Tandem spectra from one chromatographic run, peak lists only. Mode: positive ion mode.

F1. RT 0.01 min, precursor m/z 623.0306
623.032:999 558.017:235 541.011:74 540.006:873 477.989:324 475.994:199 457.979:46 455.988:178 415.970:117 413.977:84 393.969:187 351.961:65 331.954:72 289.942:49

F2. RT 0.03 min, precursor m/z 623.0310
623.031:999 559.022:46 558.017:290 541.010:121 540.006:960 478.982:49 477.989:337 475.995:183 457.984:51 455.989:149 415.970:132 413.976:89 393.971:170 331.953:68

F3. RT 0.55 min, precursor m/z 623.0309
623.031:999 558.018:271 541.008:79 540.006:834 477.989:320 475.993:181 457.985:43 455.989:141 415.973:132 413.977:84 393.970:169 351.957:61 331.952:88 287.947:42

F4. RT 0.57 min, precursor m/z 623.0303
623.031:949 559.020:56 558.019:306 541.008:102 540.005:999 477.989:331 475.994:251 457.984:51 455.987:206 415.968:117 413.977:140 393.970:151 351.959:73 331.953:106

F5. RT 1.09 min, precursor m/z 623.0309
623.032:994 558.015:293 541.009:71 540.006:999 477.989:335 475.993:160 457.985:67 455.987:182 415.970:109 413.976:131 393.967:190 353.951:47 351.962:60 331.953:71

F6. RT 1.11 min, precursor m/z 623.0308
623.033:999 558.016:277 541.011:99 540.006:965 477.988:350 475.994:132 457.983:51 455.987:104 415.971:109 413.975:95 393.970:173 353.954:51 351.962:56 331.951:74

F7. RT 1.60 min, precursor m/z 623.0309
623.033:999 558.016:321 541.010:112 540.007:965 478.991:58 477.989:408 475.993:150 457.978:56 455.987:165 415.976:113 413.976:111 393.970:168 351.961:66 331.953:86

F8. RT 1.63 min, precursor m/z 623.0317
623.032:999 558.016:235 541.010:87 540.005:813 478.987:41 477.988:308 475.992:167 457.980:49 455.986:146 415.971:88 413.977:108 393.971:140 353.953:45 331.953:84

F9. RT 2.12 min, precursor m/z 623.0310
623.032:999 558.015:325 541.009:93 540.007:896 477.988:360 475.996:170 457.981:59 455.987:166 415.974:99 413.977:133 393.968:194 351.960:70 331.955:100 289.943:54

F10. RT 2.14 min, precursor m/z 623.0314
623.031:999 558.015:325 541.005:83 540.006:947 477.988:340 475.992:192 457.986:59 455.988:147 415.972:120 413.974:82 393.969:159 353.955:44 351.956:65 331.953:66

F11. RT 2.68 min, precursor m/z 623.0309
623.032:999 558.018:366 541.005:110 540.006:976 477.988:331 475.992:186 457.987:41 455.988:128 415.973:83 413.976:98 393.971:148 351.957:61 331.954:64 289.943:52

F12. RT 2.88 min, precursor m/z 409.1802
407.190:999 365.157:28 362.122:24 350.186:158 349.182:576 251.074:23 207.052:24 203.091:26 189.045:31 175.033:23 155.076:24 147.086:26 136.076:23 110.068:42

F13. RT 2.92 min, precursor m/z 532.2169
532.213:47 475.146:52 474.148:278 473.143:999 342.109:61 325.108:95 297.110:65 293.079:81 275.089:136 265.084:76 250.063:44 241.037:44 231.066:40 223.027:96

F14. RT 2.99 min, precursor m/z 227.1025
227.103:725 207.053:769 205.089:819 189.042:999 183.076:862 181.036:466 163.026:827 161.063:878 148.055:315 145.015:869 139.050:497 126.041:336 119.000:307 100.989:663

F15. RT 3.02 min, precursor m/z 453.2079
453.211:483 451.215:999 451.144:29 394.211:169 393.209:332 343.098:29 293.111:32 157.130:34 138.092:43 130.086:29 120.079:67 116.069:29 86.097:34 84.078:36

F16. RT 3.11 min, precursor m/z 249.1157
249.116:999 233.069:900 227.101:836 207.053:705 205.090:644 189.041:745 183.076:407 181.036:340 174.070:206 163.026:655 161.063:901 145.016:518 139.051:196 100.990:430

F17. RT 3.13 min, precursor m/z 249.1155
249.116:798 233.068:999 227.103:506 207.053:942 205.089:483 189.042:604 183.076:386 181.037:256 163.026:449 161.063:589 145.015:546 139.051:230 119.000:164 100.989:310

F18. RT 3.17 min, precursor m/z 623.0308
623.031:999 558.018:176 541.005:90 540.006:763 477.988:278 475.991:101 455.988:128 415.968:100 413.975:64 395.970:43 393.968:96 351.963:52 331.952:67 289.940:47

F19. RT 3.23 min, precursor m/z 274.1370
272.130:820 251.085:561 249.115:445 234.072:511 233.069:747 207.053:999 190.049:428 189.036:423 183.078:403 163.026:460 145.018:443 139.051:468 100.990:506 91.053:657

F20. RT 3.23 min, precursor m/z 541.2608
541.261:999 539.275:31 521.211:14 501.267:17 494.184:14 351.086:13 312.145:14 240.136:16 231.168:13 169.091:13 129.104:27 120.078:15 89.056:18 70.065:28

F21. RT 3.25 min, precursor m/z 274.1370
272.133:999 252.080:404 251.075:414 234.067:430 226.085:430 208.057:409 207.048:911 194.044:414 189.042:926 175.054:388 163.028:730 161.062:921 84.956:590 84.079:549

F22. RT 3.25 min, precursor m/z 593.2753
548.273:26 547.272:32 527.293:102 526.290:307 525.388:21 525.287:999 525.213:21 417.188:25 366.154:22 269.080:24 207.111:39 200.140:22 136.071:29 70.064:20

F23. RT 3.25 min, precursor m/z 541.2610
541.264:302 539.265:999 539.174:21 482.263:22 481.263:137 215.139:28 86.095:21

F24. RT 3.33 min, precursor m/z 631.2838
587.284:90 586.280:376 585.280:999 569.314:213 542.242:57 541.250:122 453.197:49 409.178:75 391.168:60 365.151:50 277.094:118 233.067:81 136.075:60 120.080:54

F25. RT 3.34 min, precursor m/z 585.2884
585.292:460 583.294:999 527.282:21 525.284:71 501.309:22 428.195:25 427.106:22 297.119:23 245.113:47 199.182:48 183.111:25 84.079:29 72.078:22

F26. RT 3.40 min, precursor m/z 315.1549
315.155:999 293.143:281 277.095:250 271.130:130 251.078:201 249.115:62 240.110:60 233.068:247 218.099:93 207.052:123 196.084:111 189.042:62 183.077:62 145.015:52

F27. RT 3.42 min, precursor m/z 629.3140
629.315:991 627.317:999 627.251:43 569.311:35 419.116:41 405.061:37 279.130:46 270.179:99 245.112:55 234.118:39 229.149:59 180.101:47 133.082:42 120.079:60

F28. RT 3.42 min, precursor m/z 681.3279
678.300:36 615.350:61 614.345:243 613.342:999 572.181:41 401.233:33 379.196:39 343.160:151 295.057:43 291.056:37 235.107:40 205.095:39 182.078:55 164.067:32

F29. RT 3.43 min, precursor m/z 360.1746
360.174:999 358.174:32 357.670:146 357.160:55 312.121:28 303.139:36 300.123:36 277.105:35 261.130:32 256.104:27 255.020:31 188.071:35 180.101:33 89.056:28

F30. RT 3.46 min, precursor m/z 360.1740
360.175:999 358.170:46 357.663:80 335.658:30 335.154:27 303.136:37 241.094:32 225.084:34 219.079:36 218.078:57 199.178:50 89.056:29 87.099:45 86.094:111

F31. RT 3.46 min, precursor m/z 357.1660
357.166:999 339.112:145 295.158:157 282.119:142 227.096:230 227.067:138 224.059:119 207.053:262 204.064:266 199.179:394 198.079:195 196.103:166 150.033:124 86.096:721

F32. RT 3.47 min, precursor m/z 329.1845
295.094:184 277.087:182 267.095:70 253.087:243 249.093:72 247.074:62 221.137:69 177.110:419 144.076:143 133.085:639 131.067:65 90.062:81 89.059:999 87.046:65

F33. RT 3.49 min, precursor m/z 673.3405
673.340:999 671.346:93 671.309:65 560.239:32 399.440:30 316.128:29 247.108:29 227.101:38 187.107:26 157.051:35 155.073:45 101.071:29 99.043:45 86.095:30

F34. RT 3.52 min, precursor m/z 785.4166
785.416:999 667.373:54 615.153:50 598.358:53 597.359:116 557.285:52 509.214:73 454.139:61 355.231:57 317.128:66 287.093:49 223.107:147 120.078:64 116.068:97

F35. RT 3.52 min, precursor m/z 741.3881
741.388:999

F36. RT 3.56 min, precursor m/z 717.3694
717.369:999 715.374:135 715.232:88 622.027:82 604.241:71 591.643:55 577.176:61 514.085:52 364.153:52 360.210:93 243.169:143 217.084:89 201.124:62 129.100:73

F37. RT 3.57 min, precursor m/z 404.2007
404.200:999 402.197:16 401.694:51 401.186:25 393.204:7 391.198:6 375.197:11 349.181:9 277.096:8 251.077:8 134.085:6 110.071:9 99.043:13 89.058:9

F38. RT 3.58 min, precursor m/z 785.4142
785.415:999 133.086:6

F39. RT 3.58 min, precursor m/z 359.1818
359.179:999 337.166:202 313.123:115 262.126:145 230.136:121 218.100:277 206.116:158 199.176:179 165.098:128 132.089:115 116.071:145 110.072:133 98.095:122 86.094:282

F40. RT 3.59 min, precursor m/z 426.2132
426.210:257 424.206:46 423.691:24 347.402:23 305.142:28 304.136:128 303.132:999 301.123:26 300.101:21 209.103:24 183.087:54 180.100:34 136.074:22 84.957:21

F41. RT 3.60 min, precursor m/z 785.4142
785.415:999 215.139:6

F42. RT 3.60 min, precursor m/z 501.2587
501.259:999 499.756:27 499.250:52 498.755:97 498.249:191 482.108:15 460.203:20 375.154:14 360.223:12 216.109:12 133.084:24 130.080:13 120.078:24 89.059:28

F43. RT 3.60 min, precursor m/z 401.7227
393.209:702 383.182:437 379.181:637 331.169:632 282.122:486 279.138:637 261.126:491 231.049:556 206.116:589 196.128:437 192.100:448 120.078:491 99.042:432 89.058:999

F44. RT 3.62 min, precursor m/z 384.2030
384.204:999 382.695:16 382.192:44 381.696:68 381.194:8 375.203:6 367.094:7 359.684:8 260.127:8 258.129:6 177.111:13 166.087:9 133.083:17 89.059:23

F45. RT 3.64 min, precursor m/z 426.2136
426.214:999 424.207:19 423.707:50 423.207:60 304.138:93 303.133:781 285.123:18

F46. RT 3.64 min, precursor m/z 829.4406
829.442:999 177.113:7

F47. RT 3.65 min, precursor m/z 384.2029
384.204:999 382.202:26 381.704:49 365.104:26 305.138:31 289.126:27 266.105:27 262.117:25 226.043:35 205.133:43 177.110:41 130.063:30 111.042:28 89.056:31

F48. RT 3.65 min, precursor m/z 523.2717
523.272:999 521.767:8 521.264:34 520.765:86 520.265:116 303.168:15 215.139:7 180.099:15 177.111:16 173.075:7 166.088:9 133.084:17 111.044:8 89.058:32

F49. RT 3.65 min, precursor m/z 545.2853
545.286:999 543.284:30 543.212:23 542.778:60 542.275:103 501.109:27 314.070:35 313.070:119 285.074:31 269.079:149 251.068:26 233.018:98 229.151:23 159.089:23

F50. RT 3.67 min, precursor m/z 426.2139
426.214:742 423.711:29 423.205:31 304.137:110 303.133:999 180.101:49

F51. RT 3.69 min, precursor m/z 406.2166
406.217:999 404.711:9 404.206:36 403.710:67 403.211:19 279.134:8 277.098:9 221.137:9 188.104:8 177.113:15 166.088:18 144.076:9 133.085:28 89.056:23

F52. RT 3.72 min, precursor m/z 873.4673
873.464:999 870.359:15 848.875:13 841.263:12 589.327:13 573.140:12 567.307:14 561.216:16 408.265:14 322.132:13 319.179:16 202.061:13 133.085:21

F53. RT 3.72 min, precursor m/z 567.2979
567.298:999 565.789:9 565.287:38 564.794:78 564.290:140 542.275:6 393.206:6 375.198:6 177.111:17 175.092:6 173.076:5 155.070:6 133.084:44 89.059:20

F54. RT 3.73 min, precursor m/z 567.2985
567.299:999 565.793:11 565.292:33 564.793:100 564.292:145 393.208:8 349.183:6 243.122:6 177.109:6 133.086:24 89.058:24 87.043:6

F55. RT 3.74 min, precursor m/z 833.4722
833.474:999 831.356:9 830.432:42 829.436:21 642.208:10 621.252:9 564.290:11 524.180:8 472.125:10 467.260:9 187.107:8 178.113:8 130.086:18 70.065:12

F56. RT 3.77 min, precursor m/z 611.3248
611.325:999 609.323:84 608.820:110 608.317:203 600.331:10 437.233:10 393.203:8 305.155:13 262.133:7 261.133:9 195.123:8 177.110:13 133.086:26 89.058:14

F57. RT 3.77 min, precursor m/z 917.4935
917.494:999 730.384:28 655.294:33 643.109:33 612.353:26 593.181:26 526.283:27

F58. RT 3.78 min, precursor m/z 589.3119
589.312:999 587.806:14 587.306:46 586.804:85 586.303:142 393.212:6 305.155:6 261.130:8 243.120:6 177.111:11 133.084:19 89.059:15

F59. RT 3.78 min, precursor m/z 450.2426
450.243:999 448.730:28 448.229:70 447.734:43 447.234:83 429.884:8 425.224:7 181.103:8 180.099:7 166.084:9 144.074:10 134.088:6 133.083:15 89.060:7

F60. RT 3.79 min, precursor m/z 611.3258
611.326:999 609.821:18 609.320:83 608.818:100 608.318:195 600.335:11 437.234:12 331.173:12 327.201:16 287.151:12 243.121:12 177.110:32 133.084:67 89.058:23

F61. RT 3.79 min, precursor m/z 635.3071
635.308:180 633.337:649 512.240:21 511.233:48 510.220:44 467.240:49 466.234:45 345.169:31 344.168:203 343.165:999

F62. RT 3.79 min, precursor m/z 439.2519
362.137:139 305.157:164 265.166:110 221.137:183 188.101:120 180.102:123 177.111:805 166.089:263 146.094:99 144.076:441 134.088:177 133.084:999 122.062:148 89.058:957

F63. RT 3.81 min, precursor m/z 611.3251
611.325:999 609.820:11 609.321:37 608.817:94 608.317:169 600.836:5 437.237:7 349.179:5 261.129:6 243.120:7 177.110:15 133.085:34 89.059:24

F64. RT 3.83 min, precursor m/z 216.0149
216.015:61 167.020:65 166.018:999 165.010:317 139.011:25 138.022:51 137.016:566 134.046:98 133.036:25 111.010:23 110.005:21 93.045:31 80.048:63

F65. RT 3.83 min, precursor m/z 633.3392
633.339:999 631.332:47 630.833:81 630.331:148 622.345:8 512.241:9 469.256:15 344.171:14 343.166:14 287.149:12 283.173:9 177.110:24 133.085:56 89.059:20

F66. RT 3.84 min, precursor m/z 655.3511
655.351:999 653.839:13 653.349:41 652.845:80 652.342:133 644.866:9 644.352:9 525.285:9 393.214:9 375.204:8 349.184:15 177.111:9 133.085:39 89.058:17

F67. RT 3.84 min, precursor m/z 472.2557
472.256:999 470.741:21 470.244:108 469.743:35 469.249:69 346.181:18 345.176:73 344.173:27 343.164:17 303.170:65 180.100:77 166.086:13 133.085:23 89.057:14

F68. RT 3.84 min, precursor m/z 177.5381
167.022:79 166.018:999 165.010:481 138.053:258 138.021:61 137.015:440 134.046:115 124.038:102 121.050:157 120.043:159 109.051:70 96.043:67 93.056:173 92.047:89

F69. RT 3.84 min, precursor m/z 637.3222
637.322:259 635.345:56 634.843:211 634.341:540 633.839:999 633.338:106 512.239:101 470.257:39 469.257:120 345.176:99 344.172:489 343.164:166 133.084:50 89.059:27

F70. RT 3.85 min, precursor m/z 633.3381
633.338:999 631.832:13 631.331:41 630.831:94 630.330:134 622.849:6 622.346:7 469.259:7 437.235:6 393.209:7 305.157:7 177.112:14 133.084:36 89.058:21

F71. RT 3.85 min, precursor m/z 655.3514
655.351:999 653.844:23 653.337:27 652.843:103 652.343:166 644.860:11 437.235:13 287.146:10 283.174:16 261.135:14 243.119:11 177.112:32 133.085:67 89.058:39

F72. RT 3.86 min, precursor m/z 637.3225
637.321:74 635.344:41 634.842:234 634.340:661 633.840:999 633.340:112 512.240:26 469.256:31 345.174:33 344.172:149 343.165:63 133.085:22

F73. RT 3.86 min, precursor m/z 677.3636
677.364:999 675.858:24 675.357:80 674.856:106 674.355:117 548.272:10 481.256:12 449.206:12 305.157:13 303.167:10 261.130:17 177.112:14 133.085:34 89.059:27

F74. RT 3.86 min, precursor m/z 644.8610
644.862:282 611.824:285 611.329:422 481.265:276 437.240:355 394.212:254 393.209:437 349.186:320 305.155:300 261.130:425 221.139:260 177.111:240 133.085:999 89.058:899

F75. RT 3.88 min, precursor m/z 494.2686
494.269:999 492.755:38 492.254:66 491.762:32 491.260:103 473.928:17 471.140:13 210.117:10 188.103:9 180.103:13 177.111:21 144.076:16 133.084:14 89.058:23

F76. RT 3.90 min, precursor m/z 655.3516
655.351:999 653.842:10 653.346:53 652.844:109 652.342:159 644.866:8 644.358:17 481.261:8 437.234:9 305.156:9 283.173:9 177.110:24 133.084:44 89.058:24

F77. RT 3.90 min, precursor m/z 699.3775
699.377:999 697.871:23 697.367:88 696.872:100 696.368:144 688.385:22 525.290:13 481.260:15 437.232:15 349.184:20 305.155:16 261.130:11 133.084:25 89.058:17

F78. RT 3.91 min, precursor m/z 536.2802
536.280:999 534.287:43 533.778:17 533.275:57 529.961:13 518.299:15 517.279:96 516.274:280 471.135:17 453.129:24 435.191:13 406.138:13 347.136:13 180.100:41

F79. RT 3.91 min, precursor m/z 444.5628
442.890:999 442.259:306 442.157:306 437.232:627 380.152:286 368.310:298 319.125:831 318.113:314 286.142:274 199.095:263 138.086:298 133.086:897 126.090:290 124.074:345

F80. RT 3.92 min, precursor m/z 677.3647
677.364:999 675.862:19 675.360:45 674.858:114 674.356:160 666.877:8 666.376:12 349.183:9 305.155:7 287.148:7 243.118:7 177.111:26 133.084:43 89.058:29

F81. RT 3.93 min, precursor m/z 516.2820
516.282:999 514.768:36 514.270:77 514.170:18 513.776:39 513.275:40 513.165:17 496.295:20 495.294:32 486.563:20 180.100:20 177.110:30 166.088:29 133.084:20

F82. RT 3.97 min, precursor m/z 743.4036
743.403:999 741.903:32 741.398:65 740.901:122 740.394:159 732.422:19 525.291:15 481.263:19 437.233:20 393.214:14 221.134:13 177.111:22 133.085:39 89.058:17

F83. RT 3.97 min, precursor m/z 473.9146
473.912:999 472.244:482 471.908:368 471.270:65 437.234:84 393.212:47 349.182:55 346.184:40 346.126:89 333.139:50 305.155:62 180.099:175 133.085:78 89.057:74

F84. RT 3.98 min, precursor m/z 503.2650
503.264:999 501.593:312 501.261:589 492.242:46 491.904:45 486.580:28 481.258:49 437.234:35 393.211:40 349.187:31 303.171:38 269.079:87 133.085:43 89.058:51

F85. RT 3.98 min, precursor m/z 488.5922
488.589:999 486.919:408 486.583:606 481.264:55 474.356:26 437.233:48 393.210:50 349.186:20 345.143:19 305.155:36 261.130:29 177.112:27 133.085:69 89.058:73

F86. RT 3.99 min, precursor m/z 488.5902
488.590:999 486.920:390 486.584:513 481.264:54 477.230:22 437.234:50 393.203:33 349.187:27 305.155:22 243.119:31 177.110:24 166.086:24 133.087:36 89.059:48

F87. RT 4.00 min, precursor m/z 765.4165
765.417:999 763.420:54 762.911:129 762.407:156 762.344:16 754.925:19 754.431:27 718.344:20 393.209:22 349.182:17 221.138:14 177.110:38 133.084:35 89.060:15

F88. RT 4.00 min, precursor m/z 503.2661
503.265:999 501.593:268 501.262:486 491.909:52 481.260:74 437.234:82 393.210:105 349.183:75 305.157:87 202.062:41 180.100:44 177.111:80 133.086:98 89.059:148

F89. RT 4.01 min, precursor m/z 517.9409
517.941:999 516.270:262 515.932:400 501.257:34 482.259:24 481.260:50 437.234:59 393.207:57 349.181:61 305.157:20 177.114:22 133.085:47 89.060:32 87.042:19

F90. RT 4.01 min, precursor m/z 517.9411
517.940:999 516.270:245 515.935:336 508.590:24 506.581:30 481.263:80 437.235:46 393.208:50 349.183:36 305.158:20 177.112:39 133.084:50 90.062:19 89.058:78

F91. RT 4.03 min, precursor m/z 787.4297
787.431:999 785.413:57 784.923:117 784.422:137 776.448:32 393.207:24 349.183:22 331.176:18 261.131:21 243.121:15 177.111:17 133.084:48 131.069:15 89.058:30

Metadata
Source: Homo sapiens
Instrument: maXis
Preparation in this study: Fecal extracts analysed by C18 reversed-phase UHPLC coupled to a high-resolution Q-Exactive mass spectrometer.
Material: feces
Clinical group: Crohn's disease
Project: IBD Severity Part 2 Human Samples
Keywords: Human, IBD, Fecal, Serum
